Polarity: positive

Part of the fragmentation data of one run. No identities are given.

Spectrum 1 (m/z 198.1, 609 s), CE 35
181.1:999 152.1:417

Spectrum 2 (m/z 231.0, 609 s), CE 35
213.0:999 196.2:296 195.1:280 187.3:198 185.0:166 199.0:147 215.3:137 141.4:96 132.1:86 130.3:80

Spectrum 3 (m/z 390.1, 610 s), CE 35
198.1:999 181.2:96 152.3:51 139.2:17 135.2:13

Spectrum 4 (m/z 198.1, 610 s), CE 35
181.1:999 152.2:410

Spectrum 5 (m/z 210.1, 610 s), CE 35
193.0:999 175.1:66

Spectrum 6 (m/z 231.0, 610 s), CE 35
213.1:999 132.2:499 186.9:290 208.0:212 202.5:204 216.2:193 175.0:164 147.5:152 214.1:149 116.3:137

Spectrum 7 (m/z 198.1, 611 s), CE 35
181.1:999 152.2:424

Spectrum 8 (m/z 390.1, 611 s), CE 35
198.2:999 181.1:126 152.1:66 135.2:16 139.3:10 307.9:10

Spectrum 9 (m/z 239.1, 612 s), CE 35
221.0:999 193.1:519 208.1:452 222.2:348 195.2:247 211.3:215 197.1:200 133.3:198 163.2:191 162.4:124

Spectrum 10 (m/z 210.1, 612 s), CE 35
193.0:999 175.1:59

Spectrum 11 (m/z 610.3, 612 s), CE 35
448.2:999 397.2:920 398.2:910 449.2:869 578.2:248 195.2:212 577.3:187 436.2:134 365.2:134 366.2:125

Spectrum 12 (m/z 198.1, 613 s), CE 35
181.1:999 152.2:413

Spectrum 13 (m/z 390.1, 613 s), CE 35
198.2:999 181.2:107 152.1:81 308.0:60 274.4:27 371.0:25 372.9:21 239.9:19 347.3:16 312.3:16

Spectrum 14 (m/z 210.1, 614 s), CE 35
193.0:999 175.0:67

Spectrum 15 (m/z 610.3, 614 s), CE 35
449.2:999 398.3:964 397.2:510 448.2:466 578.3:418 195.1:137 437.2:132 366.2:113 236.2:108 369.3:88

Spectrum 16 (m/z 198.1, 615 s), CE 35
181.1:999 152.1:391

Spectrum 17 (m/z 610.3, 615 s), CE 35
449.2:999 398.3:961 448.3:706 397.2:641 578.2:327 195.1:140 437.2:134 436.3:111 366.2:104 369.2:99

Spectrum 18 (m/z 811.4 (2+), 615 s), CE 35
736.9:999 680.2:398 1165.5:143 788.5:137 681.0:111 722.7:106 1222.5:83 666.2:82 1066.5:64 793.6:62

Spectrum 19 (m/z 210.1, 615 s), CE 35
193.0:999 175.0:68

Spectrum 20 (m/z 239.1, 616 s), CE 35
221.2:999 211.2:758 133.3:707 194.4:342 192.8:284 207.2:256 203.1:252 208.3:242 179.3:228 87.7:209

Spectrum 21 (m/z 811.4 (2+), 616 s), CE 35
736.8:999 680.2:461 737.5:298 788.4:218 1165.6:178 666.5:164 680.9:122 722.7:99 793.6:97 1222.6:90

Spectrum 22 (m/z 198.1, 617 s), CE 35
181.1:999 152.2:423 97.2:13 83.2:11

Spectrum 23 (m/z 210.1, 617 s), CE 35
192.9:999 175.0:61

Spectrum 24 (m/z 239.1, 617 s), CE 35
221.2:999 179.2:309 119.2:246 211.2:239 197.2:214 163.2:213 89.3:207 133.3:189 222.1:177 207.2:173

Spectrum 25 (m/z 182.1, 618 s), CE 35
165.1:999 136.2:258

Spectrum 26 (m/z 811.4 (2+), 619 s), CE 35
736.8:999 680.2:625 737.5:316 1165.5:213 788.5:201 681.0:174 666.6:151 722.8:139 728.0:99 793.7:98

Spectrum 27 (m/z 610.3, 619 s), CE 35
449.3:999 398.2:850 448.2:528 397.4:520 578.3:322 195.1:191 366.2:124 369.3:94 437.3:77 368.3:77

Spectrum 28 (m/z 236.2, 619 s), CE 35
86.3:999 87.3:207 166.2:60

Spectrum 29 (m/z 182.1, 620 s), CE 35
165.1:999 136.2:243

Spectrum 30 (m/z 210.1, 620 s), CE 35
192.9:999 175.0:56

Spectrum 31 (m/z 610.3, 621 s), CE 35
449.2:999 398.3:981 448.2:494 397.2:389 578.2:324 369.3:139 195.1:127 437.1:123 366.2:110 196.1:78

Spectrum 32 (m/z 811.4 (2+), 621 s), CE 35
736.8:999 680.2:542 737.5:387 788.3:196 1165.5:195 666.2:147 681.0:142 722.8:140 1164.5:112 793.6:97

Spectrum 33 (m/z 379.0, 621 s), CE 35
311.1:999 310.0:342

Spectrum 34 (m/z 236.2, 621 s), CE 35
86.3:999 87.3:120 166.2:38

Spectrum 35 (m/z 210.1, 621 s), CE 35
192.9:999 175.0:54

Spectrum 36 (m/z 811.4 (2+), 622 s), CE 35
736.7:999 680.2:595 737.4:372 681.0:256 1165.5:247 788.5:233 723.0:197 666.3:163 794.1:135 1222.6:114

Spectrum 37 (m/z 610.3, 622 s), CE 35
398.3:999 449.2:905 448.2:513 397.2:389 578.2:385 195.2:171 366.2:127 437.2:118 369.3:99 436.1:79

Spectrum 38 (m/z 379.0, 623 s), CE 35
311.0:999 310.2:441

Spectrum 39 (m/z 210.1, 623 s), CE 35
193.0:999 175.1:58 191.7:10

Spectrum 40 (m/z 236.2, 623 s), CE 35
86.3:999 87.2:111 166.2:37

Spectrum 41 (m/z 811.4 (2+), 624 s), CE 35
736.9:999 680.3:567 788.5:194 1165.5:132 722.8:131 666.2:103 1164.6:79 728.0:70 1222.5:63 793.6:63

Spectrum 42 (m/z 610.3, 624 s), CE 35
398.2:999 449.2:939 448.1:560 397.2:507 578.3:361 195.1:169 437.1:130 366.2:106 369.3:92 365.3:77

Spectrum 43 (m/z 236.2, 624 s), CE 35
86.2:999 87.3:105 166.2:32

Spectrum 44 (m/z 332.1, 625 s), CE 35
314.1:999 170.2:72 152.2:63 108.3:27 136.2:19 318.2:10

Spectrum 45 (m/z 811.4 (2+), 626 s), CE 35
736.9:999 680.2:474 722.9:142 788.5:131 1165.5:129 666.2:126 681.0:122 793.5:85 1164.6:85 1066.5:82

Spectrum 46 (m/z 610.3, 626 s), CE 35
398.2:999 449.3:875 397.2:470 448.2:469 578.2:340 195.2:149 437.2:110 366.3:106 369.3:72 365.2:72

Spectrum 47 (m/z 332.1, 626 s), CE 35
314.1:999 152.2:82 170.3:77 108.3:32 136.2:21 318.2:11

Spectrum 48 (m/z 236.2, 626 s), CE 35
86.3:999 87.3:126 166.1:43

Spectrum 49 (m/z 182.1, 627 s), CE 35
165.1:999 136.2:263

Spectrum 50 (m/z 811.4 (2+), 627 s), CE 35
737.0:999 680.2:432 1165.6:200 680.9:195 788.3:154 666.2:154 736.3:125 722.7:124 793.6:94 728.1:86

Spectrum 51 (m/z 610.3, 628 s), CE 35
449.2:999 398.2:897 448.2:584 397.2:577 578.2:326 195.1:156 437.1:117 366.3:112 369.2:97 368.3:85

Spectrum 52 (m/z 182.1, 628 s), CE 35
165.1:999 136.2:257

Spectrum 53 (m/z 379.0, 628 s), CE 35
311.0:999 310.0:352

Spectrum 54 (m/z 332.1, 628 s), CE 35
314.1:999 170.2:75 152.3:72 108.3:27 136.1:19 318.1:18

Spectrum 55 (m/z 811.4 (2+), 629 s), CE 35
736.9:999 680.2:396 788.5:152 1165.6:127 722.9:123 680.9:123 793.6:102 666.4:100 1164.6:64 1222.5:58

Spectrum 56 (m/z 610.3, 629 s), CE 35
398.2:999 449.2:980 448.2:602 397.2:515 578.3:307 195.2:138 366.3:135 437.2:114 577.7:97 369.3:81

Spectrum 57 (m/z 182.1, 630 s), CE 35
165.1:999 136.2:245

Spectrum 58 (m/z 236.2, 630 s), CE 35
86.3:999 87.3:150 166.2:55

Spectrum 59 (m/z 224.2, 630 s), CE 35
207.2:999 178.1:529 182.9:477 196.1:302 206.5:285 165.2:133 208.1:101 180.3:40 192.9:37 167.6:36

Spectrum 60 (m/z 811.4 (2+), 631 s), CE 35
736.9:999 680.3:542 1165.5:157 788.3:130 666.4:116 793.5:98 722.7:95 1066.5:82 737.9:73 1222.6:73
